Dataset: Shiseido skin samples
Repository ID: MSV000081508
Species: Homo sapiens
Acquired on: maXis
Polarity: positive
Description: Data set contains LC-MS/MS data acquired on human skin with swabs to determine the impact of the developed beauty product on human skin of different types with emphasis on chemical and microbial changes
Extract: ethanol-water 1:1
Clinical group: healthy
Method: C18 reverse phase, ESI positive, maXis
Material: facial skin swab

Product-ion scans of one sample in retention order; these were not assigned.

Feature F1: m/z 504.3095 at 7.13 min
(502.376 354)
(502.326 450)
(501.378 1000)
(501.337 875)
(479.305 340)
(462.257 415)
(444.244 330)
(177.105 426)
(133.084 321)
(89.060 489)

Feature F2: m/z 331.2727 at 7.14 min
(329.202 300)
(314.274 379)
(313.273 1000)
(311.181 246)
(275.252 263)
(239.238 357)
(221.225 227)
(111.123 218)
(109.099 230)
(95.085 406)

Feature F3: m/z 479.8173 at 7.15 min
(471.321 175)
(463.254 214)
(462.255 1000)
(446.260 126)
(446.240 92)
(445.251 237)
(444.241 813)
(333.189 183)
(177.113 176)
(133.087 258)

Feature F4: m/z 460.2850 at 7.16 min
(458.319 138)
(457.299 103)
(449.820 101)
(449.313 207)
(445.250 261)
(444.247 1000)
(351.693 108)
(232.133 115)
(133.087 162)
(89.058 487)

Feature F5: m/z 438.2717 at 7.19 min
(436.287 783)
(435.773 646)
(428.298 517)
(413.069 538)
(237.218 599)
(164.157 735)
(157.122 1000)
(147.117 497)
(134.085 619)
(85.102 783)

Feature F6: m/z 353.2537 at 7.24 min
(340.290 745)
(332.310 594)
(331.299 1000)
(313.167 293)
(299.992 135)
(237.134 624)

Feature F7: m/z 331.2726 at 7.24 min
(313.277 700)
(313.169 171)
(311.189 212)
(299.198 306)
(239.235 1000)
(236.124 209)
(217.191 168)
(215.896 303)
(173.023 287)
(125.097 182)

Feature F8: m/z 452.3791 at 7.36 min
(450.260 59)
(437.380 44)
(436.371 274)
(435.367 1000)
(285.276 52)
(240.149 57)
(239.149 54)
(177.114 47)
(133.084 149)
(89.059 39)

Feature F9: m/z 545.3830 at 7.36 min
(543.380 332)
(515.351 395)
(502.239 189)
(463.244 156)
(360.265 151)
(284.265 252)
(283.263 1000)
(243.014 188)
(178.115 184)
(156.184 155)

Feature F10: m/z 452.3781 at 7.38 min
(450.345 173)
(450.259 623)
(437.248 195)
(435.365 1000)
(415.226 214)
(320.953 151)
(300.141 212)
(239.153 289)
(133.085 462)
(89.057 164)

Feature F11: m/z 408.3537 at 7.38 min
(406.298 303)
(393.350 94)
(392.346 243)
(391.343 1000)
(195.125 210)
(178.118 73)
(141.038 87)
(140.037 877)
(133.085 99)
(89.059 82)

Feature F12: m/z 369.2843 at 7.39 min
(367.339 46)
(367.282 1000)
(328.220 46)
(325.211 55)
(324.327 77)
(247.204 46)
(233.018 55)
(225.066 54)
(197.146 77)
(97.100 51)

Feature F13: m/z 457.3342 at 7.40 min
(455.353 935)
(442.247 788)
(354.731 642)
(321.241 764)
(311.290 691)
(311.260 642)
(268.082 731)
(261.105 780)
(245.970 723)
(97.068 1000)

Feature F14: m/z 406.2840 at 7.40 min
(391.345 250)
(391.321 133)
(372.077 119)
(361.877 56)
(282.053 88)
(209.081 81)
(140.037 1000)
(114.134 99)
(90.063 99)
(89.059 81)

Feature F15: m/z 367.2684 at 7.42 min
(362.831 708)
(345.171 708)
(343.178 699)
(325.178 679)
(324.324 679)
(304.080 1000)
(300.886 631)
(287.907 942)
(203.019 728)
(151.148 844)

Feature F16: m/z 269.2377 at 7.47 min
(269.242 458)
(251.237 472)
(234.227 611)
(233.226 997)
(199.174 1000)
(167.171 326)
(129.086 556)
(111.130 295)
(99.114 330)
(97.102 417)

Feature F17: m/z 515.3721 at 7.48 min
(513.388 677)
(512.367 1000)
(496.300 571)
(432.195 590)
(339.154 596)
(310.278 615)
(309.277 869)
(284.171 696)
(238.003 565)
(166.089 714)

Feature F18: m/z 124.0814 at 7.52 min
(103.641 292)
(98.546 277)
(84.051 1000)

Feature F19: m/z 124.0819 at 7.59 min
(124.084 1000)
(124.032 178)
(123.091 580)

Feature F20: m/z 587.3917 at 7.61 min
(585.401 583)
(570.535 1000)
(569.526 623)
(334.903 543)
(331.214 904)
(331.132 457)
(239.146 497)
(121.099 512)
(102.070 482)
(87.051 568)

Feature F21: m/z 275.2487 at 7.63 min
(261.123 46)
(257.248 1000)
(255.965 67)
(205.182 61)
(201.185 104)
(177.148 87)
(136.127 133)
(103.984 18)
(101.059 93)
(97.053 64)

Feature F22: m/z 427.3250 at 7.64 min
(425.360 698)
(425.323 750)
(424.315 802)
(369.213 991)
(369.105 853)
(367.282 612)
(354.339 715)
(324.335 1000)
(323.023 690)
(303.233 715)

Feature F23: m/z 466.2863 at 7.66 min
(406.792 415)
(311.288 1000)
(280.129 523)
(231.169 405)
(227.039 400)
(183.035 379)
(157.124 461)
(145.069 461)
(109.100 508)
(97.098 497)

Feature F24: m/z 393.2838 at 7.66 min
(391.307 889)
(384.380 153)
(377.246 681)
(371.968 583)
(367.208 444)
(356.285 958)
(251.080 958)
(214.174 333)
(207.016 1000)

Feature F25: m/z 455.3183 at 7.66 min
(437.234 513)
(430.765 800)
(419.266 704)
(326.234 678)
(325.276 513)
(311.303 1000)
(299.163 539)
(189.035 678)
(95.087 896)
(85.098 643)

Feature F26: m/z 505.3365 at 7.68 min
(469.305 716)
(233.173 654)
(215.163 478)
(176.140 237)
(175.131 826)
(157.123 528)
(117.087 703)
(109.104 243)
(99.079 1000)
(81.031 427)

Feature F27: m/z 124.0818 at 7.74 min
(124.083 1000)
(93.955 58)

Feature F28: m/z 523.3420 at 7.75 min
(521.409 280)
(521.345 1000)
(315.287 330)
(313.273 307)
(312.300 248)
(309.273 364)
(267.120 484)
(211.093 411)
(209.076 475)
(111.115 250)

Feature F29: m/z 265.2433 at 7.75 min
(249.154 377)
(247.242 377)
(209.188 377)
(205.192 466)
(191.192 569)
(181.027 452)
(151.146 527)
(137.135 1000)
(135.118 699)
(99.080 507)

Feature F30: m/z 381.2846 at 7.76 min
(357.221 448)
(357.191 1000)
(356.260 223)
(269.102 231)
(255.090 275)
(203.020 205)
(195.030 269)
(194.076 254)
(192.070 275)
(189.004 705)

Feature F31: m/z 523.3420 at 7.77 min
(521.330 839)
(507.427 1000)
(466.781 790)
(449.063 806)
(417.316 693)
(311.282 734)
(309.277 975)
(267.119 960)
(211.089 871)
(103.076 685)

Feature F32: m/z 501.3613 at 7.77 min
(499.295 226)
(483.371 1000)
(347.983 224)
(313.280 795)
(312.306 219)
(245.141 670)
(228.131 247)
(227.126 675)
(171.104 238)
(159.117 209)

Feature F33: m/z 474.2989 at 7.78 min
(472.315 1000)
(471.345 688)
(459.385 761)
(455.373 789)
(386.281 560)
(327.246 761)
(303.852 734)
(264.958 908)
(117.092 834)
(89.058 724)

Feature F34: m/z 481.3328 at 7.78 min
(479.316 1000)
(459.111 818)
(369.372 642)
(271.117 635)
(229.147 548)
(208.129 520)
(203.173 656)
(189.110 514)
(177.112 527)
(95.085 574)

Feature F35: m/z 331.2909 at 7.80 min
(329.231 847)
(313.280 1000)
(311.195 374)
(307.096 618)
(252.843 992)
(199.083 588)
(198.086 672)
(116.974 435)
(113.075 855)
(77.004 664)

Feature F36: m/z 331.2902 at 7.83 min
(313.292 921)
(310.837 716)
(292.886 834)
(285.901 961)
(216.027 1000)
(163.905 588)
(149.097 941)
(144.097 559)
(125.135 823)
(95.090 863)

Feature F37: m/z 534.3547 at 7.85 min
(487.326 174)
(429.284 195)
(353.225 185)
(295.194 153)
(193.150 155)
(158.124 204)
(157.120 1000)
(117.092 526)
(115.075 309)
(81.029 289)

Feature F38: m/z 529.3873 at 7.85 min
(527.387 589)
(503.728 434)
(467.351 364)
(243.144 349)
(201.162 353)
(175.128 624)
(159.136 403)
(157.123 1000)
(117.094 826)
(99.079 899)

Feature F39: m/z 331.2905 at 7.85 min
(315.165 441)
(313.217 631)
(258.865 458)
(231.169 464)
(180.915 514)
(149.096 452)
(147.081 1000)
(139.987 458)
(131.089 648)
(114.026 514)

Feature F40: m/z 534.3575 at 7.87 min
(487.314 230)
(291.220 222)
(255.153 167)
(233.170 320)
(206.140 206)
(175.132 303)
(158.124 236)
(157.122 1000)
(117.090 548)
(115.072 409)

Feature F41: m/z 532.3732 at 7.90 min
(530.402 596)
(529.404 641)
(457.341 374)
(371.245 349)
(349.257 357)
(215.161 706)
(175.129 450)
(157.121 1000)
(117.089 751)
(115.076 402)

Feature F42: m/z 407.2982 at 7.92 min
(404.856 597)
(392.877 645)
(360.329 718)
(350.112 613)
(229.036 734)
(219.064 605)
(165.082 782)
(140.039 823)
(135.054 1000)
(131.003 661)

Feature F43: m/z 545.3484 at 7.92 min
(543.417 1000)
(524.330 397)
(385.348 281)
(360.851 281)
(328.294 247)
(311.247 270)
(263.122 334)
(215.146 378)
(157.120 367)
(125.098 311)

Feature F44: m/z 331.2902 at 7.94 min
(329.288 667)
(292.141 464)
(280.238 707)
(247.886 687)
(230.897 616)
(179.119 1000)
(151.100 788)
(113.023 576)
(103.056 990)
(101.070 707)

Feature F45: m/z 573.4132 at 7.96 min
(571.423 1000)
(570.401 129)
(544.389 136)
(543.378 343)
(535.461 140)
(304.090 139)
(298.877 120)
(293.167 114)
(211.095 129)
(115.964 127)

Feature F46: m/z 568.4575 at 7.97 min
(553.335 626)
(541.184 660)
(444.866 687)
(408.123 585)
(374.356 667)
(311.294 1000)
(303.840 599)
(300.287 599)
(157.129 660)
(127.146 830)

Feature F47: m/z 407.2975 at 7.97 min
(390.303 708)
(238.915 525)
(140.033 1000)

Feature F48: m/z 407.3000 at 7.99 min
(396.755 340)
(364.248 251)
(320.901 354)
(310.897 207)
(255.062 151)
(235.090 240)
(189.000 277)
(179.174 306)
(140.037 1000)
(138.985 233)

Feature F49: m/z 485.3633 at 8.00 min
(483.364 1000)
(483.248 259)
(439.880 270)
(303.073 315)
(231.155 378)
(226.935 293)
(165.091 385)
(161.134 393)
(139.122 319)
(99.080 274)

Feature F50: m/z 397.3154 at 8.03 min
(395.377 1000)
(395.307 772)
(359.252 553)
(351.166 691)
(269.191 447)
(266.840 504)
(247.076 439)
(212.172 553)
(132.100 862)
(115.964 724)

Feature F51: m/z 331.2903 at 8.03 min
(311.870 500)
(274.876 492)
(254.296 641)
(253.304 1000)
(162.902 841)
(150.062 800)
(135.083 525)
(132.101 741)
(95.016 650)
(83.018 600)

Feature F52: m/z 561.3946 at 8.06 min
(429.282 227)
(371.242 212)
(291.215 213)
(233.174 373)
(177.118 222)
(175.131 282)
(157.121 1000)
(117.091 798)
(101.095 229)
(99.079 454)

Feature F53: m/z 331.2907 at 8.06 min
(329.232 1000)
(329.134 900)
(285.810 764)
(258.861 609)
(246.166 918)
(231.870 655)
(209.231 655)
(162.909 564)
(111.066 737)
(105.076 864)

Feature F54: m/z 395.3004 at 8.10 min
(393.298 1000)
(390.151 86)
(282.011 52)
(273.328 54)
(217.191 66)
(198.186 201)
(181.118 209)

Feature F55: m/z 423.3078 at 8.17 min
(423.312 1000)
(421.330 984)
(400.233 283)
(396.236 226)
(395.229 566)
(359.203 555)
(321.170 240)
(205.028 251)
(189.000 291)
(183.066 224)

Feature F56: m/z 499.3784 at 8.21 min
(497.377 750)
(458.833 1000)
(434.757 537)
(419.406 852)
(397.313 722)
(313.268 556)
(297.992 759)
(259.155 565)
(210.918 630)
(182.897 621)

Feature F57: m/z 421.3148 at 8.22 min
(415.243 937)
(406.291 1000)
(377.213 760)
(346.781 735)
(321.245 785)
(264.027 886)
(239.123 962)
(199.018 886)
(164.926 899)
(160.123 785)

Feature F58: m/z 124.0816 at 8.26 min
(97.074 1000)

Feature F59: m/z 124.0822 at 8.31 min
(124.086 1000)
(124.038 13)
(123.089 108)
(123.050 17)

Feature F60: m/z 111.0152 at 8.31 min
(97.010 750)
(94.105 205)
(92.949 1000)

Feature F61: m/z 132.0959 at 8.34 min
(112.016 778)
(111.019 707)
(108.127 251)
(99.945 339)
(86.097 1000)

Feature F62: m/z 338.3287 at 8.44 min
(336.196 233)
(299.054 222)
(292.869 574)
(222.149 278)
(208.915 1000)
(182.058 108)

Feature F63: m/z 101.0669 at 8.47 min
(101.070 1000)
(100.076 143)

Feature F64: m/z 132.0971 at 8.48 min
(132.099 449)
(116.969 398)
(111.020 1000)
(109.018 433)
(102.933 89)
(87.097 233)
(86.098 589)

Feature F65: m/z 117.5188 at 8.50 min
(110.496 194)
(98.962 1000)

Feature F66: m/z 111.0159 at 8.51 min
(106.019 876)
(101.011 1000)
(97.954 544)

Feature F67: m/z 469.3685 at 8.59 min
(467.372 619)
(453.449 527)
(428.761 649)
(400.042 619)
(302.116 817)
(284.816 802)
(270.245 1000)
(218.918 550)
(184.890 817)
(136.111 557)

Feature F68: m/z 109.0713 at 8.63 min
(109.075 1000)
(107.014 250)
(99.053 33)
(88.972 33)

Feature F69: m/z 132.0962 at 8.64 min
(118.972 293)
(116.970 271)
(115.964 555)
(99.946 293)
(86.092 1000)

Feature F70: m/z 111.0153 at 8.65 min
(102.010 715)
(100.028 372)
(100.008 1000)
(98.958 476)
(91.006 915)

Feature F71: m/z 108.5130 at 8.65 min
(93.168 1000)
(91.948 1000)

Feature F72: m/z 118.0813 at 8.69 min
(94.409 1000)

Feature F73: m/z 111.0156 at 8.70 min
(111.096 596)
(111.070 236)
(110.072 1000)

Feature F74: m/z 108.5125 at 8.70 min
(106.422 1000)

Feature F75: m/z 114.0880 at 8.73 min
(114.090 1000)
(86.928 42)
(86.064 137)

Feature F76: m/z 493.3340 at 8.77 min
(471.062 311)
(405.005 278)
(328.273 639)
(327.255 1000)
(318.957 556)
(308.177 333)
(303.819 367)
(254.038 478)
(235.126 701)
(217.207 578)

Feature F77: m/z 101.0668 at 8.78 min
(101.108 89)
(101.071 1000)
(101.033 151)
(100.113 102)

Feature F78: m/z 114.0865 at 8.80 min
(114.089 1000)

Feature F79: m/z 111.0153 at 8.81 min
(109.014 1000)

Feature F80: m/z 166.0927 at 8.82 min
(166.096 1000)
(121.089 188)

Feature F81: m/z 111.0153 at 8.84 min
(111.088 678)
(111.066 166)
(110.958 174)
(110.070 1000)

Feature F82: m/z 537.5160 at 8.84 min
(336.252 43)
(300.311 90)
(299.307 248)
(283.283 244)
(282.280 1000)
(281.298 244)
(256.270 51)
(221.112 41)
(199.931 38)
(81.030 62)

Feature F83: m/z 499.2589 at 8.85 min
(497.396 261)
(456.343 978)
(433.754 739)
(349.127 852)
(346.788 432)
(333.166 761)
(285.810 545)
(177.131 886)
(162.904 1000)
(109.099 466)

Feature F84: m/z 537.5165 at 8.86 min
(519.509 24)
(300.308 59)
(299.305 245)
(284.284 21)
(283.279 145)
(282.279 1000)
(281.294 224)
(275.959 19)
(208.918 20)
(117.093 20)

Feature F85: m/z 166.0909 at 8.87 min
(149.088 750)
(124.084 1000)
(80.946 534)

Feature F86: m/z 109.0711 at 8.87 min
(100.955 1000)
(99.506 486)

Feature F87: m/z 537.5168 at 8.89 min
(535.864 11)
(490.006 14)
(458.351 12)
(310.320 16)
(300.309 33)
(299.303 179)
(283.280 250)
(282.278 1000)
(281.294 224)
(254.245 25)

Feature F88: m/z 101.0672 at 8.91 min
(101.482 43)
(101.245 46)
(101.068 1000)

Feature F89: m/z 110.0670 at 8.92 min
(110.103 223)
(110.069 1000)
(109.072 257)

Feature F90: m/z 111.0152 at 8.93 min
(98.006 801)
(97.009 794)
(88.004 756)
(83.062 1000)

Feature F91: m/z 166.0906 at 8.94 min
(166.094 1000)
(149.066 79)
(130.930 52)
(124.088 557)

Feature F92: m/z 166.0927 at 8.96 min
(166.096 1000)
(125.089 175)
(124.111 136)
(124.087 149)

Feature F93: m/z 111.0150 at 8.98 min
(94.911 1000)

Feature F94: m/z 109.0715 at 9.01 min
(109.075 1000)
(108.517 36)

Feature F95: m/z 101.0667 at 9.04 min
(101.071 1000)
(90.918 18)

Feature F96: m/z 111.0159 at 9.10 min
(111.090 593)
(111.063 115)
(110.070 1000)

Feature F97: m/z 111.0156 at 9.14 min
(98.060 600)
(97.008 1000)

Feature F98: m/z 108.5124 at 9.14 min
(109.010 360)
(108.078 355)
(108.056 1000)

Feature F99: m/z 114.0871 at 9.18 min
(114.089 1000)
(93.303 29)

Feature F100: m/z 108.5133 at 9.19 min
(98.510 1000)

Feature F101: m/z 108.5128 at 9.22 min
(92.049 1000)

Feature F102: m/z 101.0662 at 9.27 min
(101.143 25)
(101.070 1000)

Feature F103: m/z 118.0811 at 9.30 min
(118.120 162)
(118.086 1000)

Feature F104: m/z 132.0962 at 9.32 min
(119.023 309)
(117.883 149)
(103.932 99)
(86.094 1000)

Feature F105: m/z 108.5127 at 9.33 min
(97.005 1000)

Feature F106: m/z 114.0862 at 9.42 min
(102.017 696)
(97.083 1000)
(96.057 731)

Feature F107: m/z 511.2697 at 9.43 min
(507.802 100)
(476.549 93)
(469.393 164)
(469.366 107)
(443.147 98)
(381.171 102)
(282.071 126)
(160.949 125)
(142.938 1000)
(95.087 155)

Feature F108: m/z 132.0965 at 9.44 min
(115.967 143)
(86.097 1000)
(86.033 126)

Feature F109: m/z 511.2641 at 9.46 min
(511.271 218)
(489.724 142)
(473.117 118)
(472.829 158)
(471.360 96)
(469.373 122)
(382.747 128)
(183.058 118)
(142.937 1000)
(134.018 126)

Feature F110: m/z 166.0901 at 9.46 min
(125.079 344)
(83.062 1000)

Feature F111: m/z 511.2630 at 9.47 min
(509.503 67)
(469.384 94)
(447.242 81)
(340.888 80)
(319.029 57)
(181.055 67)
(178.945 81)
(161.951 65)
(158.970 73)
(142.940 1000)

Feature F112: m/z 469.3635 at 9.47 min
(462.887 223)
(305.177 617)
(300.116 415)
(298.865 670)
(287.174 713)
(283.103 1000)
(233.112 915)
(212.087 596)
(195.219 192)
(192.178 851)

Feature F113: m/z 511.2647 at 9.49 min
(508.316 39)
(469.373 46)
(463.389 28)
(306.900 37)
(229.922 28)
(160.947 134)
(144.938 42)
(143.000 34)
(142.969 48)
(142.938 1000)

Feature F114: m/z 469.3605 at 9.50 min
(317.287 410)
(299.879 258)
(287.174 1000)
(259.290 83)
(181.096 83)
(175.035 258)
(156.035 83)

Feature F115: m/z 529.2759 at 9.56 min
(526.367 109)
(512.284 123)
(511.281 503)
(369.348 121)
(304.982 105)
(227.197 97)
(191.105 138)
(160.950 284)
(143.936 108)
(142.938 1000)

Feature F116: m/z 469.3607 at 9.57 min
(467.240 607)
(452.360 577)
(451.445 431)
(432.418 485)
(287.175 1000)
(162.956 138)
(158.184 138)
(135.000 454)
(104.969 746)

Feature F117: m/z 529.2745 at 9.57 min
(513.274 207)
(512.277 332)
(511.285 656)
(329.772 148)
(275.902 132)
(275.196 121)
(231.050 128)
(190.900 237)
(158.923 149)
(142.938 1000)

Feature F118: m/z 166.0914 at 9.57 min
(149.076 1000)
(124.091 703)
(112.087 1000)
(107.976 742)
(101.072 623)
